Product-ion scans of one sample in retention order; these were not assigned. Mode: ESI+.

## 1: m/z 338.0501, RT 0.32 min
#mass/charge, RA
285.0329, 13
283.0359, 3
232.0316, 7
230.0335, 4
194.0595, 2
179.0305, 98
177.0336, 100
105.0844, 4
90.0562, 3
88.0592, 17
73.0309, 5
71.0343, 24

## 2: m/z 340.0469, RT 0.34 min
#mass/charge, RA
287.0432, 10
285.0457, 5
234.0393, 4
232.0425, 5
196.0668, 2
181.0368, 34
179.0397, 100
177.0427, 36
105.0905, 2
90.0607, 6
88.0639, 11
73.0349, 6
71.0382, 13

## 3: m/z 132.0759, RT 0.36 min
#mass/charge, RA
115.0469, 3
114.0616, 3
90.0814, 3
90.0515, 100
87.0776, 2
87.0541, 7
87.0463, 3
86.1169, 9
86.0928, 99
86.0566, 7
69.0683, 8
68.0475, 7
58.0504, 3

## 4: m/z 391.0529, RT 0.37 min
#mass/charge, RA
355.0237, 7
355.0143, 7
353.0341, 6
331.0455, 100
309.0854, 17
287.0539, 28
279.1610, 12
274.9628, 30
274.7906, 6
272.7878, 9
269.0465, 7
251.0376, 7
225.0584, 15
177.0416, 11
167.0435, 6
167.0316, 6
149.0234, 75
135.0040, 38

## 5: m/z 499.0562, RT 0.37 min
#mass/charge, RA
417.0465, 18
392.9053, 35
390.7050, 32
380.8914, 16
334.9161, 25
322.9494, 24
318.7726, 25
299.0074, 94
276.9656, 37
274.9596, 45
268.9970, 47
260.9261, 18
253.0226, 16
212.8381, 17
195.0399, 21
186.9955, 18
150.9750, 19
135.0028, 100

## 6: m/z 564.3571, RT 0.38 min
#mass/charge, RA
564.3557, 100
547.3341, 39
504.2606, 7
504.2010, 7
482.9025, 4
448.6658, 15
424.9358, 5
400.8849, 5
353.2127, 7
340.0690, 4
317.9798, 4
284.9734, 7
260.9257, 11
186.9945, 4
176.0642, 4
162.0421, 5
133.0841, 9
96.9208, 5

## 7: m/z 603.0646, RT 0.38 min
#mass/charge, RA
603.0714, 30
559.2305, 20
520.9700, 57
520.8049, 20
484.8940, 17
463.0158, 21
462.8395, 27
460.8459, 18
439.0701, 36
438.9721, 41
438.8011, 16
299.0093, 100
291.1081, 15
275.0644, 35
274.9632, 22
260.9261, 21
244.9512, 16
135.0014, 41

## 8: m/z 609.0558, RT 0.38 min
#mass/charge, RA
609.0599, 32
526.9008, 43
526.8737, 48
490.9582, 34
468.9137, 100
468.7401, 41
466.9153, 33
444.8721, 53
362.9534, 58
330.9520, 44
276.9018, 41
268.9959, 46
262.9326, 42
252.8571, 33
244.9565, 77
202.9664, 32
114.8930, 42
112.8949, 43

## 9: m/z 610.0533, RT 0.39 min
#mass/charge, RA
549.9798, 37
527.8999, 100
515.0079, 44
490.9883, 81
469.9254, 34
445.8779, 41
444.8950, 41
432.9936, 38
326.9786, 61
300.9485, 38
294.8789, 58
292.8723, 72
284.9692, 68
278.8937, 67
276.9010, 73
268.9991, 53
208.0157, 43
112.8952, 75

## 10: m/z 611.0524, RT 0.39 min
#mass/charge, RA
528.8700, 56
512.8958, 60
471.0232, 40
470.9307, 42
468.7508, 58
430.8960, 61
330.9539, 50
314.9854, 51
307.0104, 56
306.9122, 74
294.8708, 40
276.9003, 78
260.9231, 49
166.9493, 77
150.9754, 55
136.9406, 57
114.8924, 66
112.8949, 100

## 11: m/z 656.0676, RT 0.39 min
#mass/charge, RA
573.8975, 27
557.8527, 31
516.0114, 30
491.9601, 39
464.9405, 27
409.9552, 31
316.9166, 28
300.9452, 36
294.8730, 79
292.8727, 100
276.9018, 55
260.9290, 34
244.9523, 28
234.9165, 28
218.9445, 36
136.9413, 42
114.8944, 38
112.8954, 51

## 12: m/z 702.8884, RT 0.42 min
#mass/charge, RA
702.8927, 100
620.8964, 18
604.9069, 18
604.7768, 20
538.8852, 62
522.9110, 36
506.8049, 16
456.8784, 25
440.9078, 39
332.8932, 16
316.9192, 22
300.9475, 31
292.8762, 53
276.9019, 50
234.9189, 17
218.9429, 21
136.9398, 25
112.8952, 20

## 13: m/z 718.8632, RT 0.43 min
#mass/charge, RA
718.8624, 100
620.8837, 23
562.9276, 15
554.8571, 38
538.8861, 52
480.9260, 12
472.8538, 10
464.9554, 12
456.8821, 42
440.9076, 19
316.9199, 22
300.9463, 24
292.8752, 63
276.9019, 34
234.9174, 10
218.9427, 15
136.9397, 14
112.8954, 14

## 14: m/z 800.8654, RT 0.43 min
#mass/charge, RA
800.8660, 100
702.8913, 23
636.8620, 19
620.8875, 23
554.8598, 10
538.8852, 32
522.9102, 14
480.9288, 10
464.9537, 11
456.8820, 19
440.9081, 14
316.9204, 19
300.9458, 16
292.8763, 32
276.9033, 22
234.9168, 8
218.9431, 8
136.9398, 9

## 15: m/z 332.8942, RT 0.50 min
#mass/charge, RA
332.8944, 16
234.9173, 68
136.9403, 100

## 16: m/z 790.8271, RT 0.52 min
#mass/charge, RA
790.8213, 100
730.8094, 30
730.7849, 20
692.9775, 31
692.8613, 32
632.8367, 20
610.8611, 40
610.8410, 22
594.8808, 82
512.8716, 40
496.8958, 50
414.8962, 31
404.2075, 25
398.9251, 22
387.1788, 90
332.8940, 35
316.9194, 73
234.9185, 27

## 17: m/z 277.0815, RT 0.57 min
#mass/charge, RA
259.2389, 14
249.2220, 69
232.0793, 27
232.0643, 27
221.1070, 52
217.0440, 90
175.0280, 23
159.1202, 11
159.0348, 33
158.9939, 11
157.0209, 93
133.0710, 86
119.0890, 38
112.8932, 9
98.9756, 100
96.9260, 17
95.0861, 9

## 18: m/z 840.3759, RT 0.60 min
#mass/charge, RA
454.1718, 100
453.1675, 92
426.1390, 26
425.1356, 20

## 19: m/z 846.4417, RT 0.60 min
#mass/charge, RA
846.4396, 15
432.2373, 41
415.2104, 100
397.2019, 3
295.1174, 3
281.1391, 10
135.0803, 5
119.0857, 14

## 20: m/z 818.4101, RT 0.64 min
#mass/charge, RA
818.4072, 24
432.2386, 57
415.2118, 100
404.2072, 16
387.1804, 26
281.1394, 6
267.1237, 2
135.0806, 4
119.0854, 13

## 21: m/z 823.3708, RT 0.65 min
#mass/charge, RA
823.3676, 26
453.1696, 9
437.1940, 100
409.1636, 20

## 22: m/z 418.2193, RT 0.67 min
#mass/charge, RA
418.2217, 100
401.2008, 6
383.3078, 4
298.1367, 2
284.1510, 3
267.1075, 3
256.9651, 6
137.0831, 6
136.0828, 7
135.0791, 7
133.0646, 6
122.0954, 4
121.0927, 18
120.0885, 71
119.0848, 60
118.0754, 2
105.0708, 2
91.0544, 3

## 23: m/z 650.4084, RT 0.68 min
#mass/charge, RA
650.4048, 100
454.1660, 2
453.1644, 3
438.2097, 2
437.1918, 3
432.2404, 8
415.2111, 29
281.1360, 2
236.1941, 2
236.1632, 2
219.1741, 69
203.1447, 1
135.0814, 2
119.0844, 9

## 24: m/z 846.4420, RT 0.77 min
#mass/charge, RA
846.4399, 12
432.2371, 33
415.2105, 100
281.1387, 8
135.0804, 4
119.0856, 12

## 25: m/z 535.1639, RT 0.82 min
#mass/charge, RA
535.1667, 26
475.1491, 12
453.1690, 100
437.1941, 11
414.9564, 6
256.9645, 3

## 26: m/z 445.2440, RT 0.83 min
#mass/charge, RA
445.2432, 100
428.3048, 1
428.2523, 4
428.2055, 1
427.3264, 5
427.2744, 1
410.2575, 1
409.3268, 1
409.3080, 1
392.3113, 4
385.1883, 1
385.0359, 1
374.3182, 1
333.0935, 1
325.1626, 1
271.2005, 1
268.1607, 1
59.0621, 23

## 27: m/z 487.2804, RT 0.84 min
#mass/charge, RA
487.2805, 100
470.3766, 1
469.3686, 1
452.3562, 1
434.3609, 1
434.3400, 1
427.2278, 2
427.1366, 1
416.3568, 1
416.3078, 2
408.3137, 1
405.3775, 1
339.0475, 1
301.2202, 1
89.1178, 1
88.1126, 2
73.0774, 2
59.0620, 20

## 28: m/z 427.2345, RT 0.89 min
#mass/charge, RA
427.2361, 100
410.3181, 11
409.3794, 2
409.3167, 4
392.3096, 2
391.3250, 4
386.2225, 1
363.3281, 2
344.9743, 2
323.0247, 1
284.1823, 1
262.9815, 1
134.0913, 1
133.0869, 2
119.0839, 2
105.0730, 1
59.0623, 38

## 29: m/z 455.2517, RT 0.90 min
#mass/charge, RA
455.2528, 100
59.0620, 41

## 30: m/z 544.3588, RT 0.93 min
#mass/charge, RA
544.3627, 100
527.3883, 1
527.1954, 1
527.1821, 1
509.3789, 2
491.3783, 1
488.1103, 5
487.0967, 2
484.1933, 1
471.1257, 1
457.2857, 1
438.1971, 3
424.1634, 1
383.3193, 1
355.2799, 2
295.2210, 1
184.0714, 1
88.1127, 27

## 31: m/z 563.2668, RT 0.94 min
#mass/charge, RA
563.2662, 100
527.1077, 2
503.3358, 1
503.3015, 4
503.1662, 1
503.1320, 1
503.1119, 3
481.1996, 2
459.1902, 1
459.1747, 4
443.1620, 1
442.9437, 1
436.9860, 1
317.1768, 1
59.0625, 16

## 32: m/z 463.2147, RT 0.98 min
#mass/charge, RA
463.2117, 100
446.3398, 3
446.3190, 1
446.1118, 3
428.3336, 1
427.2068, 1
422.1827, 22
422.1612, 2
421.1825, 2
403.1308, 1
381.1100, 8
343.2162, 1
343.0562, 2
342.0139, 2
298.9518, 2
223.1739, 3
119.0858, 2
59.0624, 22

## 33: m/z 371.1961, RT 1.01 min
#mass/charge, RA
371.1985, 63
315.1379, 33
312.2289, 4
268.2639, 17
259.0725, 6
221.1529, 4
203.1406, 4
185.1318, 11
175.0162, 18
173.1341, 3
159.1170, 3
157.1022, 8
145.1004, 3
133.0664, 3
119.0874, 5
85.0285, 4
59.0621, 100
57.0689, 2

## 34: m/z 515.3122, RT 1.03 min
#mass/charge, RA
515.3117, 100
498.2550, 1
497.2937, 2
462.3762, 1
457.2911, 1
414.2028, 1
133.0880, 1
119.0863, 1
59.0620, 18

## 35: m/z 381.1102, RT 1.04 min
#mass/charge, RA
381.1103, 100
364.2964, 2
321.2230, 7
320.9769, 5
278.9647, 3
260.9586, 36
214.9487, 12
200.9693, 1

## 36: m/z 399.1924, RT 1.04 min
#mass/charge, RA
399.1978, 100
343.1254, 82
339.2133, 13
338.9701, 98
321.2180, 17
299.1607, 10
287.0708, 27
274.9788, 11
256.9624, 77
235.1433, 15
227.0418, 27
210.1893, 18
199.0710, 10
180.9766, 26
135.0762, 10
120.0849, 14
119.0849, 76
59.0622, 11

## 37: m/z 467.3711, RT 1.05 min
#mass/charge, RA
467.3732, 100
450.1579, 24
449.3729, 22
449.3493, 55
432.3264, 12
431.3693, 14
431.3460, 44
421.3614, 8
413.3440, 32
413.3281, 8
407.1911, 15
347.1536, 14
316.2320, 13
305.2483, 7
291.2339, 10
279.2319, 14
121.1016, 6
71.0634, 6

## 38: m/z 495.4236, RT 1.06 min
#mass/charge, RA
495.4205, 100
478.3647, 2
477.3209, 10
437.3718, 31
435.1620, 13
435.1417, 4
420.3393, 3
413.2684, 3
374.9403, 4
365.1306, 3
361.0992, 3
339.2133, 2
258.1015, 3
185.0765, 29
184.0722, 95
125.0001, 4
119.0902, 3
59.0617, 17

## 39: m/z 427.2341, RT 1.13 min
#mass/charge, RA
427.2325, 100
337.8600, 4
323.0294, 9
315.1899, 5
88.1168, 5
59.0803, 6
59.0620, 33

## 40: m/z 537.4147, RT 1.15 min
#mass/charge, RA
537.4131, 100
520.4091, 23
520.3855, 11
520.2424, 33
519.4027, 39
519.3749, 13
502.3947, 67
501.3980, 19
484.3881, 16
477.2764, 9
465.3638, 10
450.1591, 29
408.3148, 9
400.1738, 10
389.3365, 14
372.9427, 14
224.1626, 13
223.1670, 23

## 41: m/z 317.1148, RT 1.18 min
#mass/charge, RA
317.1148, 100
300.2610, 26
282.2500, 35
281.2393, 8
274.9756, 11
264.2402, 14
257.9662, 4
256.9636, 82
246.2316, 16
214.9514, 9
196.9509, 11
154.9332, 3
142.1318, 2
134.1063, 4
123.1161, 4
98.9728, 7
81.0699, 4
67.0538, 3

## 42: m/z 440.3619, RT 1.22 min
#mass/charge, RA
440.3597, 100
423.3289, 84
380.1869, 6
339.2224, 2
319.9853, 4
289.1445, 3
283.1721, 40
229.2224, 7
195.1248, 6
185.1904, 5
177.1090, 6
141.1577, 6
133.0867, 9
133.0747, 4
102.1299, 7
89.0637, 13
71.0872, 4
57.0712, 8

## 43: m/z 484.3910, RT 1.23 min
#mass/charge, RA
484.3882, 83
467.3723, 100
449.3615, 50
449.3405, 6
431.3496, 54
421.3665, 29
413.3391, 24
407.3519, 5
403.3572, 45
389.3390, 8
327.2018, 8
319.2331, 9
291.2278, 8
283.1813, 7
281.2503, 13
245.2209, 6
207.1748, 6
88.1133, 32

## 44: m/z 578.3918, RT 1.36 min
#mass/charge, RA
578.3918, 11
561.2745, 3
520.3405, 100
502.3285, 4
451.1624, 3
184.0731, 13
104.1068, 3

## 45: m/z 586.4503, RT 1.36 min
#mass/charge, RA
586.4492, 100
569.4511, 10
569.4185, 17
526.3318, 4
504.2990, 7
415.2558, 11
415.2319, 1
327.2096, 2
327.1981, 1
177.1143, 6
135.1051, 2
133.0854, 8
117.0912, 1
89.0574, 6
85.1015, 1

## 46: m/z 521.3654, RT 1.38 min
#mass/charge, RA
519.6843, 3
503.3338, 44
444.2594, 2
338.2788, 4
258.1110, 2
185.0767, 31
184.0738, 100
124.9999, 7
105.1108, 5
104.1077, 20
86.0977, 4

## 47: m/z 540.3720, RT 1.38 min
#mass/charge, RA
523.4321, 42
522.4265, 80
510.2705, 18
505.4202, 49
502.3250, 32
487.4121, 40
482.3315, 67
482.3130, 100
481.2280, 33
479.1802, 85
469.3916, 39
464.3137, 42
343.2028, 15
327.1974, 20
240.0913, 19
184.0701, 70
162.9470, 21
104.1062, 63

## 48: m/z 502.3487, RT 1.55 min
#mass/charge, RA
502.3469, 100
485.3458, 14
485.2857, 2
484.2834, 2
484.2637, 1
443.2726, 29
361.2744, 7
359.2052, 4
319.2843, 7
313.2739, 14
291.2324, 4
209.1192, 1
189.1629, 1
177.1091, 1
133.0858, 2
131.0051, 2
104.1068, 1
88.1119, 2

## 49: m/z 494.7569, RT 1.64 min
#mass/charge, RA
478.3339, 9
476.3759, 9
476.3266, 19
473.2789, 46
458.3988, 18
450.2015, 18
449.1914, 27
441.3396, 9
440.3587, 9
431.1858, 52
374.9343, 17
258.1110, 21
229.0033, 26
184.0720, 100
136.9324, 5
125.0015, 14
104.1046, 24
86.0941, 13

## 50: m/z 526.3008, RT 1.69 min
#mass/charge, RA
526.3053, 100
518.3190, 25
509.4117, 5
509.3872, 4
475.2217, 7
474.7572, 8
467.2815, 9
459.2604, 15
459.2436, 13
385.2739, 5
327.1983, 6
323.9743, 4
262.0920, 5
203.0087, 4
186.0781, 8
184.0694, 4
177.1144, 3
104.1072, 16

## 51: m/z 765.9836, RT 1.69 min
#mass/charge, RA
765.9894, 27
534.3007, 2
519.3280, 4
518.3188, 100
459.2478, 25
104.1066, 4

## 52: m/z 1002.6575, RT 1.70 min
#mass/charge, RA
1002.6596, 100
999.4667, 1
992.6722, 1
991.6656, 18
910.5314, 1
754.9973, 1
534.2996, 1
518.3213, 4
497.3449, 1
496.3367, 7
478.3274, 1
459.2473, 1
104.1073, 1

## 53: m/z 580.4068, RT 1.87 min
#mass/charge, RA
580.4075, 10
522.3537, 100
504.3434, 5
184.0734, 15
104.1072, 2

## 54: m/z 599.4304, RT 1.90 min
#mass/charge, RA
599.4368, 53
337.2036, 12
319.1946, 100

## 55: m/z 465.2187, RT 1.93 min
#mass/charge, RA
465.2223, 24
448.3494, 9
430.3397, 8
412.3327, 6
331.1463, 50
313.1343, 8
299.1178, 4
281.1087, 9
259.0104, 8
237.1636, 23
235.1478, 100
225.0674, 7
223.1467, 9
220.1245, 34
207.1186, 5
197.0727, 10
131.0829, 4
119.0849, 12

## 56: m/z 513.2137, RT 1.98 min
#mass/charge, RA
513.2143, 37
496.4070, 5
496.3621, 2
495.3528, 4
478.3963, 7
457.1512, 100
432.3972, 3
328.3050, 2
250.9888, 2
186.0795, 8
185.0751, 5
184.0723, 8
104.1069, 3

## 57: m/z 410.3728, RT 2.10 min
#mass/charge, RA
410.3789, 100
392.3373, 8
149.0216, 18
59.0881, 6
59.0633, 64
57.0704, 3

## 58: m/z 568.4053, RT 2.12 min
#mass/charge, RA
568.4053, 16
510.3545, 100
509.2704, 4
492.3613, 3
492.3340, 5
471.1239, 2
184.0728, 16
104.1071, 6
59.0644, 2

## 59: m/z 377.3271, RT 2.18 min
#mass/charge, RA
335.1701, 6
321.0308, 98
317.1813, 9
313.2016, 11
295.1918, 64
274.9717, 24
256.9647, 100
254.9853, 4
244.9953, 5
223.0492, 13
195.1222, 34
175.0102, 8
151.0935, 4
147.0189, 35
133.0861, 14
129.0117, 13
98.9744, 7
89.0617, 5

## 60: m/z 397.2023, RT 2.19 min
#mass/charge, RA
397.2056, 56
380.3387, 2
356.2214, 17
337.2417, 4
315.1724, 8
315.1592, 7
314.2080, 22
313.1954, 9
296.1991, 100
295.1928, 28
207.1078, 3
197.1284, 3
187.0061, 2
172.9901, 3
157.0995, 5
133.0647, 3
119.0848, 36

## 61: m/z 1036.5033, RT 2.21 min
#mass/charge, RA
1036.5095, 31
548.2988, 46
547.2672, 2
531.2728, 100
506.3617, 5
411.1798, 3
397.2005, 6
263.1263, 2
119.0856, 4

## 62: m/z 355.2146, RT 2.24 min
#mass/charge, RA
355.2130, 10
313.2046, 21
295.1941, 100

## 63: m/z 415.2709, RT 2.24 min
#mass/charge, RA
373.2278, 4
355.2154, 28
313.2060, 21
296.2016, 3
295.1943, 100

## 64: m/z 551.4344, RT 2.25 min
#mass/charge, RA
551.4391, 60
534.2867, 58
533.4744, 2
533.2851, 3
491.1462, 2
400.2209, 2
313.2051, 27
310.1409, 3
295.1941, 100
238.1689, 3
134.0646, 2
133.0636, 3
121.0917, 3
120.0888, 11
119.0848, 14

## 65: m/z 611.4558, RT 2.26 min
#mass/charge, RA
611.4515, 10
594.4776, 12
593.4394, 2
576.4686, 14
569.4492, 4
558.4486, 5
551.4308, 84
524.3682, 5
373.2181, 2
355.2200, 12
314.2069, 3
313.2048, 28
295.1933, 100
280.2338, 6
279.2329, 4

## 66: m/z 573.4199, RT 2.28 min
#mass/charge, RA
573.4247, 100
555.4343, 7
542.3317, 2
532.1708, 6
519.4219, 2
513.3080, 13
513.2302, 2
513.2024, 11
495.3184, 2
471.1960, 30
471.1562, 3
454.1891, 9
453.1853, 73
317.1851, 7
256.9654, 3

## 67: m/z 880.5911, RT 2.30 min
#mass/charge, RA
880.5886, 17
820.5625, 6
624.3267, 3
548.3025, 45
546.5651, 2
531.2745, 100
411.1844, 4
397.2039, 5
350.3266, 11
333.3000, 6
263.1290, 3
151.0949, 6
119.0845, 7

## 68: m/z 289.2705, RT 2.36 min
#mass/charge, RA
289.2748, 84
218.1934, 26
189.1238, 100
107.0742, 63
57.0752, 13
55.0569, 26

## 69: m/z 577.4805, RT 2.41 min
#mass/charge, RA
577.4758, 100
559.4705, 17
541.4713, 3
541.4415, 2
532.2825, 1
523.4489, 4
519.4119, 2
449.2448, 2
435.3535, 3
415.3532, 2
401.3434, 1
391.3573, 5
375.3648, 1
339.2216, 8
321.2091, 53
279.2299, 3
185.1148, 2
121.1019, 1

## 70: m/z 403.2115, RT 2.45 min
#mass/charge, RA
403.2144, 100
325.2071, 6
321.2101, 17

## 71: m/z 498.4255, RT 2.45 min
#mass/charge, RA
498.4281, 100
481.3939, 13
480.3460, 3
438.1900, 2
427.3620, 2
403.0123, 3
372.9759, 5
344.9490, 2
285.1818, 29
284.3057, 4
284.1797, 21
283.1743, 22
184.0722, 7
179.1148, 3
177.1113, 7
134.0865, 6
133.0858, 12
89.0626, 5

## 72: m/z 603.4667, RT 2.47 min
#mass/charge, RA
603.4631, 72
339.2209, 23
321.2111, 100

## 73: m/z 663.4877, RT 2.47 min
#mass/charge, RA
603.4653, 98
546.3599, 4
522.3212, 8
500.7965, 2
381.2377, 13
380.2389, 2
339.2216, 21
321.2101, 100
320.1851, 2
184.0717, 2

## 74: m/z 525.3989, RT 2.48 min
#mass/charge, RA
523.7007, 4
507.3635, 50
448.2910, 3
342.3088, 6
258.1104, 3
185.0764, 33
184.0732, 100
166.0625, 2
124.9996, 7
105.1108, 6
104.1076, 23
86.0977, 4

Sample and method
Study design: Lipidomics of retinal exudates in Coats disease, comparing subretinal fluid and cyst/blood-derived material with plasma from patients and a control. Pooled plasma, lipid standards and experiment pools serve as quality and reference samples.
Run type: pooled QC
Method: positive mode
Data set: Metabolomics Workbench ST000669 - GNPS - Characterization of Retinal Exudates in Coats Disease - lipid profile
